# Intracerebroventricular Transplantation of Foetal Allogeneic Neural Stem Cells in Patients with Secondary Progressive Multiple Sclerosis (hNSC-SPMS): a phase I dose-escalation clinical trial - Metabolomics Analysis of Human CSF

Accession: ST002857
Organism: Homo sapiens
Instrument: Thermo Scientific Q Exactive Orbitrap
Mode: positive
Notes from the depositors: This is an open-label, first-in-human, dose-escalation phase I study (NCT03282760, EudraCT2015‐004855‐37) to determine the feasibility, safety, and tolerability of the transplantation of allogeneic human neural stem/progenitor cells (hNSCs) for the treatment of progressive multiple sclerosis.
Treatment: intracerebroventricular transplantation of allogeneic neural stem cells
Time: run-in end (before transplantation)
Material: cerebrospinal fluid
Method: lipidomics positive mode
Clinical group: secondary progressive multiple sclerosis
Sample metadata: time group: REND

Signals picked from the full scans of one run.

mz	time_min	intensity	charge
285.1181	0.09	9.4e3	-
247.0038	0.17	2.5e5	-
229.1547	0.19	3.0e5	-
366.9131	0.19	3.0e5	-
540.7883	0.19	2.9e5	-
310.8757	0.19	2.7e5	-
424.8717	0.19	2.6e5	-
422.8747	0.19	2.4e5	-
484.8274	0.19	2.3e5	-
480.8331	0.19	2.0e5	-
148.9822	0.19	2.0e5	-
239.1490	0.21	2.7e5	-
356.7688	0.23	2.8e5	-
444.7881	0.23	2.8e5	-
352.7749	0.23	2.7e5	-
487.1095	0.23	2.6e5	-
502.7467	0.23	2.5e5	-
318.8608	0.23	2.5e5	-
470.6894	0.23	2.4e5	-
584.7498	0.23	2.4e5	-
436.7753	0.23	2.3e5	-
442.7911	0.23	2.1e5	-
411.9604	0.23	1.9e5	-
500.7495	0.25	1.7e5	-
149.0185	0.25	1.5e5	-
345.0143	0.25	1.4e5	-
308.8787	0.27	2.9e5	-
390.7087	0.27	2.8e5	-
414.7275	0.27	2.7e5	-
330.7533	0.27	1.9e5	-
212.8389	0.27	1.6e5	-
172.1332	0.27	1.4e5	-
780.7560	0.29	3.0e5	-
424.8208	0.29	2.9e5	-
704.7446	0.29	2.8e5	-
434.8035	0.29	2.6e5	-
900.6668	0.29	2.5e5	-
922.7148	0.29	2.4e5	-
646.7860	0.29	2.4e5	-
518.8042	0.29	2.2e5	-
506.8251	0.29	2.1e5	-
898.6701	0.29	2.0e5	-
306.9065	0.29	2.0e5	-
762.7030	0.29	2.0e5	-
496.9293	0.29	2.0e5	-
474.8819	0.29	1.9e5	-
516.8072	0.29	1.7e5	-
414.9261	0.29	1.7e5	-
438.7978	0.29	1.7e5	-
948.7566	0.29	1.7e5	-
472.8850	0.29	1.6e5	-
692.8772	0.31	3.1e5	-
804.8002	0.31	3.0e5	-
561.1287	0.31	2.9e5	1
458.8483	0.31	2.9e5	-
275.1463	0.31	2.8e5	-
231.1204	0.31	2.8e5	-
832.8390	0.31	2.6e5	-
331.0024	0.31	2.5e5	-
154.0587	0.31	2.4e5	-
349.1833	0.31	2.3e5	-
520.9739	0.31	2.2e5	-
542.8486	0.31	2.2e5	-
438.9708	0.31	2.1e5	-
540.8515	0.31	2.0e5	-
176.0658	0.31	2.0e5	-
890.7982	0.31	2.0e5	-
946.7591	0.31	2.0e5	-
886.8032	0.31	2.0e5	-
210.0503	0.31	1.9e5	-
600.8068	0.31	1.8e5	-
187.0578	0.31	1.7e5	-
484.8638	0.31	1.7e5	-
277.1049	0.31	1.5e5	-
610.7913	0.31	1.5e5	-
165.0135	0.31	1.4e5	-
306.8236	0.31	1.2e5	-
526.7915	0.33	3.1e5	-
312.9882	0.33	2.9e5	-
608.7944	0.33	2.9e5	-
564.8957	0.33	2.8e5	-
400.8897	0.33	2.8e5	-
344.9022	0.33	2.8e5	-
389.0407	0.33	2.8e5	-
910.8474	0.33	2.8e5	-
936.8888	0.33	2.7e5	-
634.9193	0.33	2.5e5	-
774.8811	0.33	2.5e5	-
688.7997	0.33	2.4e5	-
994.8470	0.33	2.4e5	-
606.7969	0.33	2.3e5	-
970.8037	0.33	2.3e5	-
482.8670	0.33	2.2e5	-
386.8293	0.33	2.2e5	-
646.8962	0.33	2.1e5	-
506.9119	0.33	2.1e5	-
666.7529	0.33	1.9e5	-
402.8866	0.33	1.9e5	-
528.7885	0.33	1.7e5	-
286.9433	0.33	1.6e5	-
